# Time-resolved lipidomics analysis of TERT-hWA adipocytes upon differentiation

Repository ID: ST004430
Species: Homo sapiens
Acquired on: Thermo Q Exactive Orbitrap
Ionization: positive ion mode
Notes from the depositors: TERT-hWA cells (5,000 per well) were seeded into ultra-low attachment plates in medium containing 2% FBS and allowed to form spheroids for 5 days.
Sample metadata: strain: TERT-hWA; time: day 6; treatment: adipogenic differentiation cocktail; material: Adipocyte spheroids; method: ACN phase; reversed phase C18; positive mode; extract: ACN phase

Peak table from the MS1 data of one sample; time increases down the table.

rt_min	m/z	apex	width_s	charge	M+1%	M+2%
2.30	261.2428	9.7e4	19	-	-	-
2.30	480.3537	7.6e4	349	-	-	-
2.30	278.2694	6.1e4	24	-	-	-
2.30	294.8660	5.9e4	230	-	-	-
2.30	526.2943	4.8e4	11	-	-	-
2.30	470.3511	4.5e4	45	-	-	-
2.30	586.4535	3.9e4	11	-	-	-
2.30	296.8630	2.3e4	104	-	-	-
2.30	426.8022	2.3e4	35	-	-	-
2.30	336.2385	1.9e4	27	-	-	-
2.34	507.3699	1.4e5	16	-	-	-
2.34	808.5428	9.5e4	11	-	-	-
2.34	313.2157	4.9e4	16	-	-	-
2.34	420.2601	4.0e4	45	-	-	-
2.34	536.3907	3.4e4	27	2	64	-
2.34	368.8099	2.7e4	88	-	-	-
2.34	514.8146	2.5e4	85	-	-	-
2.34	306.1912	2.2e4	24	-	-	-
2.34	292.2123	1.9e4	37	-	-	-
2.39	485.3568	1.6e5	16	-	-	-
2.39	544.3410	1.5e5	16	1	34	-
2.39	288.9222	1.3e5	236	-	-	-
2.39	378.3219	1.3e5	13	-	-	-
2.39	262.8882	9.7e4	209	-	-	-
2.39	350.2905	7.7e4	11	-	-	-
2.39	498.4009	4.9e4	16	-	-	-
2.39	374.8395	4.6e4	375	-	-	-
2.39	258.2432	4.0e4	13	-	-	-
2.39	318.1663	2.5e4	152	-	-	-
2.43	284.8702	1.2e5	233	-	-	-
2.43	764.5166	1.0e5	11	-	-	-
2.43	356.9098	7.0e4	273	-	-	-
2.43	454.3747	3.8e4	24	-	-	-
2.43	366.2642	2.9e4	19	-	-	-
2.43	492.8661	2.0e4	16	-	-	-
2.48	720.4903	9.6e4	11	-	-	-
2.48	429.3193	6.7e4	11	-	-	-
2.48	530.4059	6.2e4	11	-	-	-
2.48	446.8266	3.5e4	147	-	-	-
2.48	360.2384	2.4e4	67	-	-	-
